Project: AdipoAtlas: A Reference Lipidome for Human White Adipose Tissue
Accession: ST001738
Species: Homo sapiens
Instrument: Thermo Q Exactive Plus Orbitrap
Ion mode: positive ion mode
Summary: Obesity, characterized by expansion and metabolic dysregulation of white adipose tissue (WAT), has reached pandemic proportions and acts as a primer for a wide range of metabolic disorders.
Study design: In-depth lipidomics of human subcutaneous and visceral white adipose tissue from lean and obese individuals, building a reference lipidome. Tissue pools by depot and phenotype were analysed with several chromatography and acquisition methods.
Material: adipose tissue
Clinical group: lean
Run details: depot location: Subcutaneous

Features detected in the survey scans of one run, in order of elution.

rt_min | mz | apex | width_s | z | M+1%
1.38 | 215.128 | 2.9e5 | 10 | - | -
1.38 | 417.232 | 2.2e5 | 5 | - | -
1.39 | 412.309 | 1.4e6 | 12 | 2 | 50
1.39 | 212.165 | 1.1e6 | 6 | - | -
1.39 | 230.175 | 1.1e6 | 5 | - | -
1.39 | 227.128 | 8.6e5 | 19 | - | -
1.39 | 511.372 | 4.6e5 | 6 | 2 | 54
1.39 | 338.218 | 3.6e5 | 5 | - | -
1.39 | 156.113 | 3.3e5 | 15 | - | -
1.39 | 450.797 | 3.1e5 | 10 | - | -
1.39 | 262.165 | 2.6e5 | 6 | - | -
1.39 | 549.375 | 2.6e5 | 13 | - | -
1.39 | 400.254 | 2.4e5 | 8 | - | -
1.40 | 483.377 | 1.9e6 | 13 | 2 | 57
1.40 | 274.274 | 1.3e6 | 13 | 1 | 22
1.40 | 878.605 | 1.3e6 | 12 | 1 | 46
1.40 | 794.571 | 1.2e6 | 15 | - | -
1.40 | 208.100 | 1.0e6 | 11 | - | -
1.40 | 405.301 | 9.4e5 | 12 | 2 | 48
1.40 | 722.999 | 8.7e5 | 32 | 2 | 57
1.40 | 540.375 | 8.2e5 | 15 | 2 | 58
1.40 | 469.863 | 7.9e5 | 12 | - | -
1.40 | 767.542 | 7.8e5 | 13 | - | -
1.40 | 737.015 | 7.2e5 | 24 | 2 | 54
1.40 | 918.695 | 7.2e5 | 10 | 1 | 56
1.40 | 920.711 | 5.9e5 | 11 | 1 | 63
1.40 | 946.727 | 5.8e5 | 9 | 1 | 71
1.40 | 229.144 | 5.6e5 | 7 | - | -
1.40 | 944.707 | 5.6e5 | 16 | 1 | 53
1.40 | 750.529 | 5.3e5 | 23 | - | -
1.40 | 300.281 | 4.6e5 | 11 | - | -
1.40 | 553.383 | 4.5e5 | 15 | 2 | 73
1.40 | 609.408 | 4.0e5 | 13 | - | -
1.40 | 676.375 | 3.6e5 | 13 | - | -
1.40 | 342.213 | 3.5e5 | 9 | - | -
1.40 | 958.690 | 3.0e5 | 4 | - | -
1.40 | 816.552 | 2.9e5 | 12 | - | -
1.40 | 806.584 | 2.8e5 | 10 | - | -
1.40 | 984.705 | 2.6e5 | 9 | - | -
1.40 | 321.191 | 2.4e5 | 4 | - | -
1.40 | 482.871 | 6.1e5 | 12 | - | -
1.40 | 986.721 | 5.7e5 | 14 | - | -
1.40 | 898.610 | 5.5e5 | 11 | 1 | 53
1.40 | 280.176 | 3.4e5 | 12 | - | -
1.40 | 221.139 | 3.1e5 | 8 | - | -
1.40 | 786.558 | 2.8e5 | 12 | - | -
1.40 | 462.291 | 2.7e5 | 18 | - | -
1.40 | 764.544 | 2.4e5 | 8 | - | -
1.40 | 485.854 | 2.3e5 | 4 | - | -
1.41 | 323.182 | 1.1e6 | 14 | 1 | 17
1.41 | 178.109 | 7.4e5 | 3 | - | -
1.41 | 155.129 | 6.5e5 | 5 | - | -
1.41 | 247.154 | 5.0e5 | 5 | - | -
1.41 | 434.304 | 4.2e5 | 12 | - | -
1.41 | 498.866 | 4.2e5 | 12 | - | -
1.41 | 962.722 | 4.2e5 | 10 | - | -
1.41 | 388.241 | 4.1e5 | 4 | - | -
1.41 | 906.637 | 3.9e5 | 12 | 1 | 55
1.41 | 245.139 | 3.9e5 | 7 | - | -
1.41 | 158.093 | 3.7e5 | 10 | - | -
1.41 | 152.082 | 3.7e5 | 20 | - | -
1.41 | 455.309 | 3.3e5 | 6 | - | -
1.41 | 465.330 | 2.2e5 | 10 | - | -
1.42 | 526.359 | 2.0e6 | 17 | 1 | 16
1.42 | 439.806 | 2.9e5 | 13 | - | -
1.42 | 864.626 | 2.2e5 | 10 | - | -
1.43 | 388.268 | 4.0e5 | 11 | - | -
1.44 | 469.361 | 1.6e6 | 13 | - | -
1.44 | 390.259 | 1.4e6 | 11 | - | -
1.44 | 394.213 | 7.0e5 | 12 | - | -
1.44 | 385.207 | 4.4e5 | 24 | - | -
1.44 | 388.266 | 3.4e5 | 9 | - | -
1.44 | 280.186 | 2.7e5 | 6 | - | -
1.45 | 722.498 | 1.0e6 | 30 | - | -
1.45 | 498.364 | 7.3e5 | 13 | - | -
1.45 | 442.333 | 3.4e5 | 10 | - | -
1.45 | 394.518 | 2.5e5 | 3 | - | -
1.46 | 372.231 | 5.1e5 | 11 | - | -
1.46 | 514.821 | 3.4e5 | 9 | 2 | 57
1.46 | 488.298 | 3.2e5 | 10 | - | -
1.46 | 419.775 | 2.3e5 | 9 | - | -
1.46 | 205.091 | 7.0e5 | 10 | - | -
1.46 | 499.275 | 3.6e5 | 19 | - | -
1.47 | 448.337 | 8.0e5 | 13 | 2 | 61
1.47 | 183.138 | 7.6e5 | 6 | - | -
1.47 | 477.323 | 6.6e5 | 26 | - | -
1.48 | 441.330 | 2.0e6 | 13 | 2 | 57
1.48 | 526.294 | 1.4e6 | 13 | 1 | 33
1.48 | 526.861 | 1.2e6 | 15 | - | -
1.48 | 792.554 | 1.1e6 | 15 | 1 | 39
1.48 | 592.355 | 9.2e5 | 11 | 1 | 26
1.48 | 544.304 | 6.3e5 | 12 | - | -
1.48 | 795.574 | 6.0e5 | 15 | - | -
1.48 | 455.346 | 4.5e5 | 14 | 2 | 46
1.48 | 1006.653 | 4.4e5 | 16 | 1 | 54
1.48 | 936.706 | 4.1e5 | 12 | - | -
1.48 | 964.737 | 3.4e5 | 11 | 1 | 54
1.48 | 361.274 | 3.1e5 | 9 | - | -
1.48 | 963.725 | 2.9e5 | 9 | - | -
1.48 | 391.262 | 2.8e5 | 11 | - | -
1.48 | 811.568 | 2.7e5 | 14 | - | -
1.48 | 786.052 | 2.5e5 | 25 | - | -
1.48 | 950.663 | 2.4e5 | 11 | - | -
1.49 | 163.098 | 2.3e6 | 7 | - | -
1.49 | 484.349 | 1.8e6 | 13 | 2 | 48
1.49 | 176.093 | 8.3e5 | 10 | - | -
1.49 | 161.082 | 6.8e5 | 8 | - | -
1.49 | 204.125 | 6.5e5 | 4 | - | -
1.49 | 459.325 | 6.5e5 | 11 | - | -
1.49 | 416.286 | 6.3e5 | 12 | - | -
1.49 | 206.140 | 5.7e5 | 6 | - | -
1.49 | 165.077 | 4.4e5 | 17 | - | -
1.49 | 175.098 | 4.4e5 | 15 | - | -
1.49 | 202.109 | 4.2e5 | 9 | - | -
1.49 | 217.120 | 4.2e5 | 13 | - | -
1.49 | 219.136 | 3.7e5 | 11 | - | -
1.49 | 233.151 | 3.7e5 | 15 | - | -
1.49 | 181.145 | 3.6e5 | 5 | - | -
1.49 | 214.095 | 3.5e5 | 4 | - | -
1.49 | 181.109 | 3.5e5 | 17 | - | -
1.49 | 189.114 | 3.2e5 | 4 | - | -
1.49 | 169.109 | 3.1e5 | 23 | - | -
1.49 | 221.151 | 2.9e5 | 10 | - | -
1.49 | 191.129 | 2.5e5 | 14 | - | -
1.49 | 208.120 | 2.4e5 | 10 | - | -
1.49 | 150.103 | 2.2e5 | 4 | - | -
1.49 | 790.538 | 2.2e5 | 11 | - | -
1.50 | 409.184 | 1.1e6 | 12 | - | -
1.50 | 356.228 | 7.3e5 | 6 | - | -
1.50 | 155.054 | 3.9e5 | 9 | - | -
1.50 | 470.365 | 3.1e5 | 13 | - | -
1.50 | 183.124 | 2.2e5 | 4 | - | -
1.50 | 787.059 | 2.2e5 | 16 | - | -
1.51 | 766.539 | 1.2e6 | 14 | - | -
1.51 | 827.591 | 2.2e5 | 12 | - | -
1.52 | 579.373 | 2.5e5 | 27 | 2 | 68
1.52 | 564.422 | 2.4e5 | 13 | - | -
1.52 | 506.394 | 4.6e5 | 12 | - | -
1.52 | 382.244 | 4.3e5 | 5 | - | -
1.52 | 388.243 | 3.8e5 | 7 | - | -
1.52 | 231.136 | 3.6e5 | 21 | - | -
1.52 | 214.084 | 3.0e5 | 4 | - | -
1.52 | 164.093 | 3.0e5 | 22 | - | -
1.53 | 198.149 | 8.1e5 | 6 | - | -
1.53 | 216.160 | 4.8e5 | 8 | - | -
1.53 | 246.243 | 4.4e5 | 13 | - | -
1.54 | 178.109 | 1.0e6 | 14 | - | -
1.54 | 374.239 | 8.6e5 | 13 | - | -
1.54 | 185.117 | 5.7e5 | 10 | - | -
1.54 | 770.570 | 5.1e5 | 11 | 1 | 55
1.54 | 167.093 | 5.0e5 | 12 | - | -
1.54 | 773.044 | 5.0e5 | 30 | - | -
1.54 | 759.529 | 4.9e5 | 24 | - | -
1.54 | 179.093 | 4.9e5 | 9 | - | -
1.54 | 522.261 | 4.8e5 | 19 | - | -
1.54 | 504.309 | 3.4e5 | 12 | - | -
1.54 | 488.271 | 2.9e5 | 24 | - | -
1.54 | 206.104 | 2.5e5 | 7 | - | -
1.54 | 472.811 | 2.4e5 | 10 | - | -
1.55 | 744.555 | 5.1e5 | 12 | 1 | 44
1.55 | 772.586 | 2.6e5 | 16 | - | -
1.55 | 506.318 | 2.3e5 | 15 | - | -
1.56 | 922.631 | 4.9e5 | 12 | - | -
1.56 | 768.555 | 3.3e5 | 18 | - | -
1.56 | 653.434 | 2.7e5 | 13 | - | -
1.57 | 470.835 | 2.5e6 | 13 | 1 | 8
1.57 | 434.322 | 1.4e6 | 13 | 2 | 45
1.57 | 504.884 | 7.6e5 | 11 | - | -
1.57 | 742.539 | 5.8e5 | 11 | - | -
1.57 | 628.539 | 4.7e5 | 4 | - | -
1.57 | 544.333 | 3.6e5 | 20 | - | -
1.57 | 502.294 | 3.6e5 | 12 | - | -
1.57 | 300.299 | 3.5e5 | 11 | - | -
1.58 | 190.109 | 7.4e5 | 13 | - | -
1.58 | 177.114 | 5.4e5 | 9 | - | -
1.58 | 214.095 | 3.6e5 | 25 | - | -
1.58 | 171.065 | 3.5e5 | 12 | - | -
1.58 | 150.103 | 2.3e5 | 9 | - | -
1.59 | 211.133 | 7.3e5 | 9 | - | -
1.59 | 785.551 | 3.2e5 | 7 | - | -
1.59 | 498.829 | 2.2e5 | 14 | - | -
1.59 | 533.385 | 3.0e5 | 13 | - | -
1.59 | 743.542 | 2.6e5 | 11 | - | -
1.61 | 942.637 | 4.4e5 | 8 | 1 | 62
1.61 | 213.149 | 3.3e5 | 12 | - | -
1.61 | 284.099 | 2.6e5 | 13 | - | -
1.62 | 505.390 | 2.1e6 | 12 | - | -
1.62 | 521.258 | 1.8e6 | 21 | - | -
1.62 | 491.876 | 1.2e6 | 11 | 2 | 33
1.62 | 627.535 | 8.8e5 | 19 | - | -
1.62 | 300.281 | 4.5e5 | 17 | - | -
1.62 | 427.816 | 4.2e5 | 11 | - | -
1.62 | 786.564 | 3.7e5 | 9 | - | -
1.62 | 603.535 | 3.7e5 | 8 | - | -
1.62 | 432.295 | 2.9e5 | 6 | - | -
1.62 | 431.295 | 2.5e5 | 4 | - | -
1.62 | 923.634 | 2.5e5 | 12 | - | -
1.62 | 577.520 | 2.3e5 | 18 | - | -
1.63 | 504.382 | 1.2e6 | 11 | - | -
1.63 | 470.351 | 8.7e5 | 13 | 2 | 42
1.63 | 745.514 | 6.5e5 | 13 | - | -
1.63 | 760.549 | 3.8e5 | 8 | 1 | 44
1.63 | 905.595 | 3.7e5 | 15 | - | -
1.63 | 255.028 | 3.6e5 | 4 | - | -
1.63 | 533.887 | 2.9e5 | 8 | - | -
1.63 | 537.232 | 2.8e5 | 19 | - | -
1.63 | 487.343 | 2.8e5 | 9 | 2 | 59
1.63 | 451.215 | 2.7e5 | 25 | - | -
1.63 | 788.581 | 2.4e5 | 11 | - | -
1.64 | 499.336 | 1.1e6 | 23 | - | -
1.64 | 446.260 | 7.6e5 | 34 | 1 | 25
1.64 | 575.396 | 3.4e5 | 15 | 2 | 64
1.64 | 300.283 | 3.0e5 | 8 | - | -
1.64 | 214.039 | 2.9e5 | 6 | - | -
1.64 | 808.064 | 2.8e5 | 20 | - | -
1.64 | 507.365 | 2.7e5 | 10 | - | -
1.65 | 505.892 | 1.3e6 | 12 | - | -
1.65 | 562.388 | 8.8e5 | 14 | - | -
1.65 | 520.377 | 5.9e5 | 11 | - | -
1.65 | 369.218 | 3.9e5 | 9 | - | -
1.65 | 323.473 | 2.9e5 | 11 | - | -
1.65 | 394.518 | 2.9e5 | 4 | - | -
1.65 | 214.001 | 2.8e5 | 5 | - | -
1.65 | 586.435 | 2.3e5 | 10 | - | -
1.65 | 455.309 | 2.2e5 | 10 | - | -
1.65 | 301.286 | 2.2e5 | 17 | - | -
1.65 | 463.343 | 1.8e6 | 12 | 2 | 54
1.65 | 453.210 | 1.1e6 | 10 | 1 | 21
1.65 | 427.314 | 8.2e5 | 11 | - | -
1.65 | 270.218 | 5.0e5 | 11 | - | -
1.65 | 330.250 | 3.5e5 | 9 | - | -
1.65 | 351.200 | 2.7e5 | 20 | - | -
1.65 | 482.813 | 2.6e5 | 10 | - | -
1.66 | 491.375 | 2.0e6 | 11 | - | -
1.66 | 744.511 | 1.4e6 | 27 | - | -
1.66 | 506.362 | 1.3e6 | 11 | 2 | 69
1.66 | 415.254 | 1.2e6 | 10 | 1 | 20
1.66 | 758.526 | 1.1e6 | 25 | 2 | 82
1.66 | 535.360 | 8.9e5 | 11 | - | -
1.66 | 278.186 | 7.4e5 | 7 | 2 | 39
1.66 | 460.312 | 6.7e5 | 9 | 1 | 21
1.66 | 904.592 | 6.4e5 | 18 | - | -
1.66 | 795.057 | 5.9e5 | 16 | 2 | 70
1.66 | 320.243 | 5.1e5 | 6 | - | -
1.66 | 887.565 | 4.1e5 | 16 | - | -
1.66 | 456.317 | 4.1e5 | 8 | 2 | 43
1.66 | 171.102 | 3.4e5 | 28 | - | -
1.66 | 809.072 | 3.2e5 | 19 | 2 | 51
1.66 | 323.723 | 3.2e5 | 5 | - | -
1.66 | 290.189 | 2.6e5 | 15 | - | -
1.66 | 184.133 | 2.6e5 | 8 | - | -
1.66 | 181.086 | 2.5e5 | 13 | - | -
1.66 | 270.279 | 2.2e5 | 30 | - | -
1.67 | 477.359 | 4.4e5 | 11 | 2 | 48
1.67 | 218.212 | 4.4e5 | 14 | - | -
1.67 | 498.328 | 4.2e5 | 11 | - | -
1.67 | 562.890 | 4.0e5 | 16 | - | -
1.67 | 164.967 | 3.9e5 | 62 | - | -
1.67 | 303.217 | 3.2e5 | 6 | - | -
1.67 | 244.227 | 3.1e5 | 11 | - | -
1.67 | 324.202 | 2.2e5 | 6 | - | -
1.68 | 160.108 | 3.1e5 | 9 | - | -
1.68 | 214.085 | 2.7e5 | 12 | - | -
1.69 | 772.542 | 5.1e5 | 31 | - | -
1.69 | 215.089 | 3.9e5 | 19 | - | -
1.70 | 152.057 | 7.1e5 | 11 | - | -
1.70 | 163.083 | 4.2e5 | 9 | - | -
1.70 | 227.104 | 3.6e5 | 10 | - | -
1.70 | 549.377 | 2.9e5 | 14 | 2 | 84
1.70 | 368.228 | 2.8e5 | 7 | - | -
1.71 | 745.012 | 1.1e6 | 21 | - | -
1.71 | 158.978 | 7.1e5 | 81 | - | -
1.71 | 301.126 | 5.5e5 | 5 | - | -
1.71 | 636.381 | 4.1e5 | 9 | - | -
1.71 | 830.583 | 4.0e5 | 18 | 2 | 103
1.71 | 199.097 | 3.9e5 | 8 | - | -
1.71 | 494.824 | 3.1e5 | 4 | - | -
1.71 | 214.086 | 3.1e5 | 7 | - | -
1.71 | 511.304 | 2.4e5 | 10 | - | -
1.72 | 548.372 | 1.6e6 | 13 | 2 | 57
1.72 | 780.539 | 1.4e6 | 16 | 2 | 76
1.72 | 367.208 | 1.1e6 | 10 | - | -
1.72 | 794.555 | 7.0e5 | 16 | - | -
1.72 | 456.837 | 5.9e5 | 8 | - | -
1.72 | 201.997 | 5.0e5 | 78 | - | -
1.72 | 185.065 | 4.9e5 | 8 | - | -
1.72 | 426.270 | 3.9e5 | 5 | - | -
1.72 | 536.834 | 3.2e5 | 13 | - | -
1.72 | 520.879 | 3.1e5 | 11 | - | -
1.72 | 588.360 | 3.1e5 | 16 | - | -
1.72 | 430.961 | 2.9e5 | 19 | - | -
1.72 | 535.865 | 2.8e5 | 3 | - | -
1.72 | 493.851 | 2.3e5 | 11 | - | -
1.72 | 1050.679 | 2.3e5 | 11 | - | -
1.72 | 766.524 | 2.0e6 | 15 | 2 | 79
1.72 | 499.837 | 6.8e5 | 22 | 2 | 38
1.72 | 520.341 | 2.9e5 | 12 | - | -
1.72 | 680.812 | 2.7e5 | 11 | - | -
1.73 | 513.352 | 3.4e5 | 16 | 2 | 87
1.73 | 543.302 | 2.5e5 | 11 | - | -
1.73 | 205.039 | 2.3e5 | 32 | - | -
1.73 | 201.002 | 2.2e5 | 26 | - | -
1.74 | 584.401 | 5.1e5 | 12 | 2 | 68
1.74 | 153.091 | 4.2e5 | 25 | - | -
1.74 | 768.029 | 3.8e5 | 13 | - | -
1.74 | 601.386 | 3.6e5 | 22 | - | -
1.74 | 185.117 | 2.8e5 | 4 | - | -
1.74 | 205.048 | 2.5e5 | 38 | - | -
1.74 | 555.399 | 2.3e5 | 10 | - | -
1.75 | 527.905 | 1.7e6 | 10 | 2 | 38
1.75 | 169.086 | 1.2e6 | 7 | - | -
1.75 | 418.265 | 5.7e5 | 11 | - | -
1.75 | 171.102 | 5.5e5 | 7 | - | -
1.75 | 199.133 | 3.0e5 | 18 | - | -
1.75 | 509.357 | 2.9e5 | 9 | - | -
1.75 | 986.663 | 2.6e5 | 8 | 1 | 68
1.75 | 236.140 | 2.2e5 | 18 | - | -
1.76 | 456.335 | 1.3e6 | 10 | 1 | 20
1.76 | 803.556 | 6.4e5 | 20 | - | -
1.76 | 504.826 | 3.2e5 | 6 | - | -
1.76 | 477.824 | 3.1e5 | 31 | - | -
1.77 | 565.284 | 2.6e6 | 16 | - | -
1.77 | 816.568 | 8.2e5 | 14 | 1 | 53
1.77 | 449.328 | 7.4e5 | 10 | - | -
1.77 | 197.079 | 6.6e5 | 12 | - | -
1.77 | 160.974 | 3.4e5 | 50 | - | -
1.77 | 966.658 | 2.7e5 | 10 | 1 | 54
1.77 | 200.043 | 2.6e5 | 18 | - | -
1.77 | 782.044 | 2.4e5 | 16 | - | -
1.77 | 209.079 | 2.3e5 | 9 | - | -
1.78 | 513.388 | 2.2e6 | 10 | 2 | 54
1.78 | 183.062 | 1.9e6 | 24 | 1 | 13
1.78 | 526.396 | 1.4e6 | 9 | 2 | 64
1.78 | 485.356 | 1.2e6 | 11 | 2 | 62
1.78 | 570.385 | 1.2e6 | 12 | - | -
1.78 | 493.349 | 8.2e5 | 9 | - | -
1.78 | 767.527 | 7.3e5 | 17 | - | -
1.78 | 542.391 | 4.2e5 | 8 | - | -
1.78 | 581.258 | 4.0e5 | 13 | - | -
1.78 | 492.866 | 3.5e5 | 8 | - | -
1.78 | 829.576 | 3.2e5 | 22 | 2 | 87
1.78 | 320.959 | 2.9e5 | 18 | - | -
1.78 | 597.409 | 2.5e5 | 11 | 1 | 51
1.78 | 852.091 | 2.5e5 | 30 | - | -
1.78 | 176.023 | 1.3e6 | 38 | - | -
1.78 | 708.614 | 1.2e6 | 9 | 1 | 49
1.78 | 499.372 | 4.0e5 | 9 | 2 | 58
1.78 | 426.358 | 3.5e5 | 6 | - | -
1.78 | 323.723 | 2.3e5 | 5 | - | -
1.79 | 157.086 | 1.7e6 | 12 | 1 | 9
1.79 | 521.349 | 1.5e6 | 18 | 1 | 20
1.79 | 802.553 | 1.3e6 | 17 | 2 | 88
1.79 | 217.050 | 8.4e5 | 36 | - | -
1.79 | 566.287 | 6.3e5 | 16 | - | -
1.79 | 391.321 | 5.8e5 | 6 | - | -
1.79 | 321.243 | 3.4e5 | 4 | - | -
1.79 | 532.297 | 3.3e5 | 12 | - | -
1.79 | 752.508 | 2.9e5 | 11 | - | -
1.79 | 279.195 | 2.4e5 | 18 | - | -
1.79 | 265.180 | 2.4e5 | 5 | - | -
1.80 | 165.051 | 2.1e6 | 18 | 1 | 15
1.80 | 788.537 | 1.7e6 | 19 | - | -
1.80 | 834.682 | 1.3e6 | 4 | 1 | 59
1.80 | 454.389 | 1.3e6 | 5 | 1 | 38
1.80 | 163.098 | 1.1e6 | 3 | - | -
1.80 | 817.070 | 7.5e5 | 16 | - | -
1.80 | 447.288 | 6.4e5 | 5 | 1 | 27
1.80 | 165.091 | 5.8e5 | 6 | - | -
1.80 | 528.877 | 5.2e5 | 10 | - | -
1.80 | 177.091 | 5.1e5 | 4 | - | -
1.80 | 151.076 | 4.7e5 | 6 | - | -
1.80 | 449.829 | 4.6e5 | 8 | - | -
1.80 | 839.638 | 4.1e5 | 4 | 1 | 58
1.80 | 853.099 | 4.1e5 | 7 | - | -
1.80 | 161.082 | 3.7e5 | 3 | - | -
1.80 | 307.227 | 2.9e5 | 5 | - | -
1.80 | 335.258 | 2.7e5 | 5 | - | -
1.81 | 492.364 | 6.1e5 | 11 | - | -
1.81 | 535.365 | 5.2e5 | 12 | - | -
1.81 | 649.384 | 3.8e5 | 15 | - | -
1.81 | 467.385 | 3.8e5 | 5 | - | -
1.81 | 804.057 | 3.1e5 | 15 | - | -
1.81 | 423.026 | 2.2e5 | 5 | - | -
1.82 | 293.211 | 3.2e5 | 5 | - | -
1.82 | 503.853 | 2.6e5 | 9 | - | -
1.82 | 180.979 | 2.5e5 | 23 | - | -
1.82 | 542.892 | 2.4e5 | 12 | - | -
1.82 | 338.422 | 2.4e5 | 5 | - | -
1.82 | 476.289 | 2.4e5 | 6 | - | -
1.83 | 350.196 | 1.1e6 | 22 | - | -
1.83 | 407.316 | 9.2e5 | 5 | 1 | 28
1.83 | 490.286 | 8.2e5 | 31 | 1 | 26
1.83 | 570.887 | 6.2e5 | 13 | - | -
1.83 | 478.330 | 2.8e5 | 8 | - | -
1.83 | 549.380 | 2.7e5 | 11 | - | -
1.84 | 358.368 | 4.5e5 | 7 | - | -
1.84 | 400.358 | 3.6e5 | 23 | - | -
1.84 | 336.568 | 2.7e5 | 8 | - | -
1.84 | 185.117 | 5.0e5 | 6 | - | -
1.84 | 360.150 | 4.5e5 | 9 | - | -
